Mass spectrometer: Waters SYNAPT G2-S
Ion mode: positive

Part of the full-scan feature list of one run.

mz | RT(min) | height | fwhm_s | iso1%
292.117 | 2.27 | 3.0e2 | 6 | -
211.144 | 2.29 | 5.1e3 | 3 | -
890.884 | 2.29 | 3.8e3 | 4 | 98
306.132 | 2.29 | 1.6e3 | 3 | -
351.137 | 2.29 | 1.4e3 | 4 | -
357.152 | 2.29 | 8.6e2 | 11 | -
265.154 | 2.29 | 7.0e2 | 5 | -
693.361 | 2.29 | 6.5e2 | 5 | 70
253.118 | 2.29 | 6.3e2 | 5 | -
280.096 | 2.29 | 5.3e2 | 40 | -
113.987 | 2.29 | 5.3e2 | 4 | -
369.151 | 2.29 | 5.2e2 | 11 | -
174.092 | 2.29 | 4.5e2 | 9 | -
160.076 | 2.29 | 4.3e2 | 6 | -
285.074 | 2.29 | 4.0e2 | 8 | -
311.161 | 2.29 | 3.1e2 | 17 | -
255.121 | 2.29 | 2.7e2 | 16 | -
121.029 | 2.31 | 3.0e3 | 3 | -
187.086 | 2.31 | 1.2e3 | 3 | -
239.125 | 2.31 | 1.2e3 | 4 | -
181.122 | 2.31 | 1.0e3 | 4 | -
212.128 | 2.31 | 8.3e2 | 5 | -
594.306 | 2.31 | 7.1e2 | 5 | -
463.253 | 2.31 | 6.8e2 | 13 | -
523.948 | 2.31 | 4.7e2 | 4 | -
144.102 | 2.31 | 3.8e2 | 20 | -
166.124 | 2.31 | 3.1e2 | 6 | -
704.842 | 2.32 | 1.3e3 | 3 | -
139.075 | 2.32 | 1.1e3 | 5 | -
316.127 | 2.32 | 6.1e2 | 4 | -
787.410 | 2.32 | 5.7e2 | 5 | -
167.071 | 2.32 | 3.6e2 | 13 | -
144.992 | 2.32 | 3.2e2 | 8 | -
326.196 | 2.34 | 2.0e3 | 8 | -
251.126 | 2.34 | 7.3e2 | 20 | -
301.120 | 2.34 | 6.6e2 | 10 | -
412.143 | 2.34 | 6.3e2 | 5 | -
282.131 | 2.34 | 6.2e2 | 4 | -
196.953 | 2.34 | 4.6e2 | 4 | -
123.044 | 2.36 | 4.5e3 | 3 | -
163.039 | 2.36 | 4.5e3 | 4 | -
146.060 | 2.36 | 1.2e3 | 4 | -
121.065 | 2.36 | 8.5e2 | 5 | -
211.131 | 2.36 | 6.5e2 | 6 | -
281.116 | 2.36 | 4.8e2 | 4 | -
217.122 | 2.36 | 3.7e2 | 28 | -
554.221 | 2.36 | 2.9e2 | 5 | -
887.439 | 2.37 | 3.6e3 | 5 | 110
267.135 | 2.37 | 9.1e2 | 7 | -
162.055 | 2.37 | 9.0e2 | 5 | -
301.123 | 2.37 | 7.2e2 | 8 | -
223.132 | 2.37 | 4.1e2 | 9 | -
285.077 | 2.37 | 4.1e2 | 9 | -
225.149 | 2.37 | 3.6e2 | 5 | -
133.065 | 2.37 | 3.1e2 | 9 | -
371.131 | 2.39 | 1.5e3 | 10 | -
195.099 | 2.39 | 1.3e3 | 5 | -
662.863 | 2.39 | 1.0e3 | 3 | -
331.138 | 2.39 | 9.0e2 | 5 | -
832.403 | 2.39 | 8.7e2 | 3 | -
242.175 | 2.39 | 8.5e2 | 6 | -
552.619 | 2.39 | 8.4e2 | 4 | 89
112.076 | 2.39 | 7.7e2 | 6 | -
327.198 | 2.39 | 4.3e2 | 5 | -
1021.823 | 2.41 | 5.0e3 | 5 | 97
111.081 | 2.41 | 4.8e3 | 5 | -
151.112 | 2.41 | 3.3e3 | 5 | -
681.363 | 2.41 | 3.1e3 | 6 | -
170.081 | 2.41 | 3.0e3 | 3 | -
123.117 | 2.41 | 2.6e3 | 5 | -
158.081 | 2.41 | 2.0e3 | 5 | -
133.102 | 2.41 | 2.0e3 | 6 | -
224.059 | 2.41 | 1.9e3 | 5 | -
425.178 | 2.41 | 1.5e3 | 5 | -
284.091 | 2.41 | 1.4e3 | 5 | -
299.091 | 2.41 | 1.4e3 | 3 | -
630.873 | 2.41 | 1.2e3 | 8 | 45
638.010 | 2.41 | 6.9e2 | 5 | 129
900.452 | 2.41 | 6.3e2 | 5 | -
337.159 | 2.41 | 5.7e2 | 5 | -
355.173 | 2.41 | 3.9e2 | 9 | -
328.178 | 2.41 | 3.5e2 | 10 | -
311.143 | 2.41 | 2.9e2 | 9 | -
910.434 | 2.43 | 4.6e3 | 5 | 166
450.731 | 2.43 | 3.7e3 | 6 | 50
175.148 | 2.43 | 3.5e3 | 5 | -
487.275 | 2.43 | 2.7e3 | 5 | -
427.192 | 2.43 | 1.5e3 | 5 | -
252.160 | 2.43 | 1.4e3 | 4 | -
193.158 | 2.43 | 7.0e2 | 5 | -
177.128 | 2.43 | 5.8e2 | 6 | -
387.199 | 2.43 | 5.1e2 | 6 | -
159.117 | 2.43 | 4.7e2 | 9 | -
311.147 | 2.43 | 3.3e2 | 18 | -
242.139 | 2.45 | 3.6e3 | 6 | -
224.128 | 2.45 | 3.1e3 | 5 | -
264.120 | 2.45 | 2.6e3 | 4 | -
149.096 | 2.45 | 2.3e3 | 8 | -
182.129 | 2.45 | 2.1e3 | 5 | -
167.106 | 2.45 | 1.4e3 | 6 | -
489.727 | 2.45 | 1.0e3 | 5 | -
348.182 | 2.45 | 5.6e2 | 5 | -
239.126 | 2.45 | 5.3e2 | 10 | -
1054.437 | 2.45 | 4.6e2 | 12 | -
127.112 | 2.47 | 3.5e3 | 3 | -
226.155 | 2.47 | 2.4e3 | 3 | -
426.176 | 2.47 | 1.3e3 | 3 | -
330.229 | 2.47 | 6.8e2 | 7 | -
280.116 | 2.47 | 6.7e2 | 8 | -
183.102 | 2.47 | 5.8e2 | 6 | -
288.122 | 2.47 | 5.5e2 | 8 | -
1054.836 | 2.47 | 5.5e2 | 10 | -
1054.636 | 2.47 | 4.9e2 | 7 | -
245.092 | 2.49 | 2.6e3 | 3 | -
241.105 | 2.49 | 2.4e3 | 4 | -
385.146 | 2.49 | 1.6e3 | 9 | -
369.151 | 2.49 | 1.3e3 | 3 | -
771.903 | 2.49 | 1.2e3 | 5 | 85
935.771 | 2.51 | 4.9e2 | 6 | -
249.148 | 2.51 | 3.3e2 | 44 | -
175.039 | 2.51 | 3.2e2 | 32 | -
174.113 | 2.52 | 1.1e3 | 3 | -
223.097 | 2.52 | 8.1e2 | 5 | -
181.086 | 2.52 | 6.7e2 | 5 | -
344.113 | 2.52 | 5.6e2 | 7 | -
396.170 | 2.52 | 3.7e2 | 4 | -
179.070 | 2.52 | 3.2e2 | 11 | -
244.153 | 2.52 | 3.0e2 | 7 | -
427.177 | 2.52 | 3.0e2 | 8 | -
581.633 | 2.54 | 4.4e3 | 4 | 86
196.095 | 2.54 | 3.9e3 | 4 | -
471.089 | 2.54 | 3.6e3 | 5 | -
648.795 | 2.54 | 3.5e3 | 4 | 57
157.123 | 2.54 | 3.3e3 | 3 | -
212.060 | 2.54 | 2.9e3 | 4 | -
156.065 | 2.54 | 2.4e3 | 3 | -
166.123 | 2.54 | 2.4e3 | 5 | -
148.039 | 2.54 | 1.8e3 | 4 | -
139.112 | 2.54 | 1.6e3 | 7 | -
197.115 | 2.54 | 1.6e3 | 4 | -
304.121 | 2.54 | 1.3e3 | 7 | -
287.092 | 2.54 | 1.2e3 | 5 | -
272.093 | 2.54 | 1.2e3 | 4 | -
218.076 | 2.54 | 1.1e3 | 6 | -
155.107 | 2.54 | 1.0e3 | 5 | -
214.075 | 2.54 | 8.6e2 | 4 | -
259.097 | 2.54 | 8.4e2 | 5 | -
322.131 | 2.54 | 8.2e2 | 7 | -
552.796 | 2.54 | 7.5e2 | 4 | -
313.157 | 2.54 | 7.3e2 | 8 | -
268.094 | 2.54 | 6.9e2 | 5 | -
287.055 | 2.54 | 5.7e2 | 7 | -
113.986 | 2.54 | 5.6e2 | 4 | -
123.044 | 2.54 | 5.5e2 | 3 | -
282.130 | 2.54 | 5.4e2 | 4 | -
279.133 | 2.54 | 4.4e2 | 11 | -
323.196 | 2.54 | 2.9e2 | 5 | -
242.139 | 2.56 | 3.1e3 | 4 | 24
220.097 | 2.56 | 2.1e3 | 5 | -
107.049 | 2.56 | 9.4e2 | 4 | -
196.133 | 2.56 | 5.9e2 | 12 | -
427.158 | 2.56 | 4.0e2 | 5 | -
372.238 | 2.56 | 4.0e2 | 4 | -
240.160 | 2.56 | 3.0e2 | 13 | -
190.123 | 2.57 | 2.1e3 | 12 | 17
178.086 | 2.57 | 1.1e3 | 7 | -
151.039 | 2.57 | 4.5e2 | 5 | -
193.051 | 2.57 | 3.4e2 | 7 | -
621.285 | 2.57 | 3.0e2 | 7 | -
174.091 | 2.59 | 3.3e3 | 5 | 14
180.138 | 2.59 | 1.3e3 | 4 | -
150.092 | 2.59 | 1.1e3 | 9 | -
248.126 | 2.59 | 1.0e3 | 4 | -
225.111 | 2.59 | 6.6e2 | 7 | -
170.082 | 2.59 | 5.5e2 | 5 | -
271.153 | 2.59 | 3.0e2 | 10 | -
126.022 | 2.59 | 2.7e2 | 6 | -
270.079 | 2.61 | 2.6e3 | 15 | 18
400.736 | 2.61 | 2.3e3 | 4 | 59
637.287 | 2.61 | 1.3e3 | 4 | 53
302.142 | 2.61 | 1.3e3 | 6 | -
239.090 | 2.61 | 4.5e2 | 8 | -
145.088 | 2.61 | 3.8e2 | 4 | -
189.091 | 2.61 | 2.7e2 | 26 | -
233.093 | 2.63 | 1.2e3 | 3 | -
192.103 | 2.63 | 7.5e2 | 6 | -
173.082 | 2.63 | 5.7e2 | 8 | -
130.050 | 2.63 | 5.6e2 | 9 | -
217.107 | 2.63 | 4.0e2 | 5 | -
188.071 | 2.64 | 4.1e3 | 4 | -
371.130 | 2.64 | 3.4e3 | 4 | -
491.805 | 2.64 | 2.9e3 | 4 | 58
160.076 | 2.64 | 2.5e3 | 4 | -
130.066 | 2.64 | 2.0e3 | 4 | -
173.117 | 2.64 | 1.8e3 | 7 | -
118.065 | 2.64 | 1.7e3 | 6 | -
146.060 | 2.64 | 1.4e3 | 5 | -
132.081 | 2.64 | 7.2e2 | 11 | -
144.081 | 2.64 | 5.5e2 | 5 | -
329.160 | 2.64 | 4.9e2 | 5 | -
413.178 | 2.64 | 3.3e2 | 6 | -
186.112 | 2.64 | 3.2e2 | 4 | -
764.378 | 2.64 | 3.0e2 | 9 | -
425.177 | 2.64 | 2.7e2 | 12 | -
244.154 | 2.66 | 5.1e3 | 4 | 18
266.137 | 2.66 | 4.8e3 | 4 | -
305.111 | 2.66 | 4.7e3 | 3 | -
123.117 | 2.66 | 4.0e3 | 4 | 6
197.129 | 2.66 | 3.8e3 | 4 | 15
169.123 | 2.66 | 2.9e3 | 4 | -
242.139 | 2.66 | 2.8e3 | 6 | -
151.112 | 2.66 | 1.8e3 | 4 | -
264.121 | 2.66 | 1.6e3 | 6 | -
209.116 | 2.66 | 5.7e2 | 5 | -
246.075 | 2.66 | 4.1e2 | 14 | -
251.128 | 2.66 | 2.7e2 | 5 | -
596.327 | 2.68 | 1.5e3 | 5 | -
133.102 | 2.68 | 8.8e2 | 7 | -
221.129 | 2.68 | 5.7e2 | 7 | -
328.213 | 2.68 | 4.1e2 | 5 | -
347.171 | 2.68 | 3.8e2 | 7 | -
445.076 | 2.69 | 2.5e3 | 4 | -
273.167 | 2.69 | 1.3e3 | 8 | 14
173.132 | 2.69 | 1.3e3 | 5 | -
447.091 | 2.69 | 9.5e2 | 5 | -
552.328 | 2.69 | 9.1e2 | 6 | 91
136.922 | 2.69 | 5.1e2 | 17 | -
153.092 | 2.69 | 4.8e2 | 9 | -
287.147 | 2.72 | 1.4e3 | 7 | -
827.988 | 2.72 | 1.1e3 | 6 | 99
234.150 | 2.72 | 5.8e2 | 8 | -
123.045 | 2.72 | 3.1e2 | 7 | -
289.116 | 2.74 | 3.3e3 | 3 | -
162.092 | 2.74 | 1.6e3 | 6 | -
269.138 | 2.74 | 1.5e3 | 6 | -
196.954 | 2.74 | 8.0e2 | 12 | -
165.127 | 2.74 | 4.4e2 | 10 | -
344.243 | 2.76 | 1.5e3 | 4 | -
229.143 | 2.76 | 6.4e2 | 11 | -
636.009 | 2.76 | 5.2e2 | 7 | 70
198.113 | 2.76 | 4.6e2 | 5 | -
661.139 | 2.76 | 2.9e2 | 8 | -
385.147 | 2.77 | 1.2e3 | 4 | -
186.091 | 2.77 | 1.1e3 | 5 | -
330.228 | 2.77 | 9.0e2 | 7 | -
387.162 | 2.77 | 9.0e2 | 13 | -
207.065 | 2.77 | 6.8e2 | 33 | -
181.086 | 2.77 | 6.7e2 | 7 | -
137.060 | 2.77 | 3.2e2 | 10 | -
906.444 | 2.77 | 3.2e2 | 8 | -
501.173 | 2.79 | 2.2e3 | 6 | -
107.050 | 2.79 | 1.6e3 | 4 | -
193.086 | 2.79 | 1.5e3 | 4 | -
285.148 | 2.79 | 1.5e3 | 6 | -
159.080 | 2.79 | 1.1e3 | 4 | -
207.100 | 2.79 | 9.3e2 | 4 | -
667.297 | 2.79 | 8.6e2 | 6 | 36
133.065 | 2.79 | 8.2e2 | 4 | -
147.081 | 2.79 | 7.8e2 | 7 | -
165.090 | 2.79 | 5.3e2 | 4 | -
173.096 | 2.79 | 4.2e2 | 4 | -
161.060 | 2.79 | 3.5e2 | 3 | -
650.334 | 2.81 | 6.3e2 | 5 | -
919.405 | 2.81 | 3.3e2 | 4 | -
170.118 | 2.83 | 3.3e3 | 5 | 11
145.991 | 2.83 | 2.4e3 | 6 | -
119.086 | 2.83 | 9.0e2 | 6 | -
224.126 | 2.83 | 8.4e2 | 7 | -
409.182 | 2.83 | 6.8e2 | 6 | -
438.265 | 2.83 | 6.2e2 | 4 | -
285.076 | 2.83 | 6.2e2 | 7 | -
457.204 | 2.83 | 4.6e2 | 6 | -
401.142 | 2.83 | 4.0e2 | 7 | -
210.113 | 2.83 | 3.9e2 | 14 | -
177.128 | 2.83 | 3.2e2 | 7 | -
327.228 | 2.84 | 1.5e3 | 6 | -
133.102 | 2.84 | 1.1e3 | 8 | -
191.106 | 2.84 | 9.0e2 | 6 | -
371.168 | 2.84 | 8.5e2 | 7 | -
171.149 | 2.84 | 6.9e2 | 5 | -
174.058 | 2.84 | 6.3e2 | 8 | -
194.117 | 2.84 | 4.6e2 | 6 | -
229.140 | 2.84 | 4.4e2 | 5 | -
120.996 | 2.84 | 3.7e2 | 6 | -
268.155 | 2.86 | 1.5e3 | 7 | -
429.209 | 2.86 | 7.8e2 | 5 | -
149.133 | 2.86 | 5.2e2 | 7 | -
193.122 | 2.86 | 5.2e2 | 6 | -
175.112 | 2.86 | 4.9e2 | 8 | -
279.171 | 2.86 | 4.8e2 | 3 | -
786.088 | 2.86 | 4.3e2 | 6 | -
353.197 | 2.86 | 3.2e2 | 9 | -
428.164 | 2.86 | 2.9e2 | 8 | -
149.060 | 2.88 | 3.7e3 | 4 | -
121.065 | 2.88 | 1.5e3 | 6 | -
197.117 | 2.88 | 1.4e3 | 4 | -
233.128 | 2.88 | 1.2e3 | 3 | -
181.050 | 2.88 | 1.1e3 | 5 | -
179.107 | 2.88 | 1.0e3 | 4 | -
605.861 | 2.88 | 1.0e3 | 4 | -
225.044 | 2.88 | 8.7e2 | 5 | -
451.123 | 2.88 | 6.8e2 | 4 | 26
371.206 | 2.88 | 5.9e2 | 6 | 37
237.149 | 2.88 | 4.9e2 | 10 | -
153.055 | 2.88 | 4.2e2 | 8 | -
589.316 | 2.88 | 3.6e2 | 7 | -
127.039 | 2.88 | 3.0e2 | 10 | -
427.167 | 2.89 | 2.9e3 | 5 | -
213.185 | 2.89 | 2.5e3 | 5 | 17
240.160 | 2.89 | 2.4e3 | 4 | -
107.086 | 2.89 | 1.5e3 | 6 | -
654.987 | 2.89 | 1.2e3 | 4 | 61
992.966 | 2.89 | 7.3e2 | 4 | -
785.422 | 2.89 | 6.8e2 | 5 | 102
473.169 | 2.89 | 6.5e2 | 5 | -
589.572 | 2.89 | 6.2e2 | 4 | -
185.117 | 2.89 | 4.8e2 | 25 | -
433.180 | 2.89 | 3.0e2 | 4 | -
786.423 | 2.89 | 2.7e2 | 6 | -
121.102 | 2.91 | 3.7e3 | 6 | 12
271.061 | 2.91 | 3.1e3 | 5 | 15
195.175 | 2.91 | 2.7e3 | 5 | -
389.216 | 2.91 | 1.7e3 | 7 | -
525.130 | 2.91 | 1.4e3 | 6 | 24
135.117 | 2.91 | 1.3e3 | 7 | -
245.138 | 2.91 | 1.3e3 | 4 | -
387.162 | 2.91 | 1.2e3 | 5 | -
487.196 | 2.91 | 1.0e3 | 4 | -
235.167 | 2.91 | 8.1e2 | 4 | -
214.085 | 2.91 | 7.9e2 | 6 | -
442.126 | 2.91 | 7.6e2 | 4 | -
443.135 | 2.91 | 6.9e2 | 4 | -
203.128 | 2.91 | 5.9e2 | 10 | -
157.123 | 2.91 | 4.2e2 | 5 | -
223.095 | 2.91 | 3.6e2 | 5 | -
660.312 | 2.91 | 3.5e2 | 4 | -
403.130 | 2.91 | 3.1e2 | 4 | -
171.101 | 2.91 | 2.9e2 | 4 | -
727.705 | 2.93 | 7.7e2 | 6 | 107
546.281 | 2.93 | 7.3e2 | 4 | -
546.529 | 2.93 | 4.6e2 | 5 | -
236.170 | 2.93 | 2.9e2 | 14 | -
244.154 | 2.93 | 2.9e2 | 11 | -
273.076 | 2.95 | 4.6e3 | 5 | -
146.061 | 2.95 | 4.1e3 | 4 | -
118.065 | 2.95 | 3.9e3 | 4 | -
1031.528 | 2.95 | 1.4e3 | 5 | 106
226.144 | 2.95 | 1.3e3 | 5 | -
311.161 | 2.95 | 1.3e3 | 3 | -
330.099 | 2.95 | 5.6e2 | 5 | -
688.023 | 2.95 | 4.0e2 | 5 | 136
106.066 | 2.95 | 2.7e2 | 6 | -
177.949 | 2.96 | 4.9e2 | 30 | -
113.965 | 2.96 | 4.2e2 | 6 | -
316.122 | 2.96 | 2.8e2 | 12 | -
140.108 | 2.99 | 2.3e3 | 4 | -
130.050 | 2.99 | 1.8e3 | 5 | -
653.169 | 2.99 | 1.2e3 | 4 | -
109.065 | 2.99 | 1.1e3 | 4 | -
111.081 | 2.99 | 8.9e2 | 7 | -
151.076 | 2.99 | 7.6e2 | 5 | -
207.101 | 2.99 | 2.8e2 | 25 | -
178.087 | 2.99 | 2.7e2 | 16 | -
125.096 | 3.01 | 2.4e3 | 5 | -
275.091 | 3.01 | 1.9e3 | 5 | -
167.107 | 3.01 | 1.8e3 | 6 | -
264.120 | 3.01 | 1.7e3 | 7 | -
266.138 | 3.01 | 1.4e3 | 8 | -
149.060 | 3.01 | 1.1e3 | 9 | -
743.890 | 3.01 | 9.4e2 | 6 | 88
121.065 | 3.01 | 6.5e2 | 4 | -
181.122 | 3.01 | 5.2e2 | 6 | -
257.081 | 3.01 | 5.1e2 | 3 | -
644.180 | 3.01 | 3.5e2 | 15 | -
113.987 | 3.01 | 3.3e2 | 8 | -
269.172 | 3.01 | 3.1e2 | 9 | -
139.112 | 3.03 | 1.4e3 | 4 | -
696.436 | 3.03 | 3.6e2 | 6 | -
416.264 | 3.04 | 3.9e3 | 4 | 24
447.091 | 3.04 | 2.8e3 | 5 | 24
251.162 | 3.04 | 2.8e3 | 4 | 12
271.060 | 3.04 | 1.9e3 | 5 | -
480.269 | 3.04 | 1.7e3 | 4 | -
411.198 | 3.04 | 7.7e2 | 3 | -
123.045 | 3.06 | 4.0e3 | 4 | -
419.134 | 3.06 | 3.7e3 | 3 | 22
237.149 | 3.06 | 3.1e3 | 8 | -
107.050 | 3.06 | 2.1e3 | 4 | -
219.138 | 3.06 | 1.7e3 | 5 | -
555.048 | 3.06 | 1.4e3 | 4 | -
133.065 | 3.06 | 1.2e3 | 4 | -
479.166 | 3.06 | 9.8e2 | 4 | -
285.112 | 3.06 | 9.2e2 | 5 | -
473.052 | 3.06 | 6.4e2 | 3 | -
211.169 | 3.06 | 6.1e2 | 4 | -
818.395 | 3.06 | 4.7e2 | 5 | -
295.152 | 3.06 | 3.8e2 | 15 | -
748.358 | 3.06 | 3.0e2 | 4 | -
131.049 | 3.08 | 1.8e3 | 4 | -
237.148 | 3.08 | 1.4e3 | 8 | -
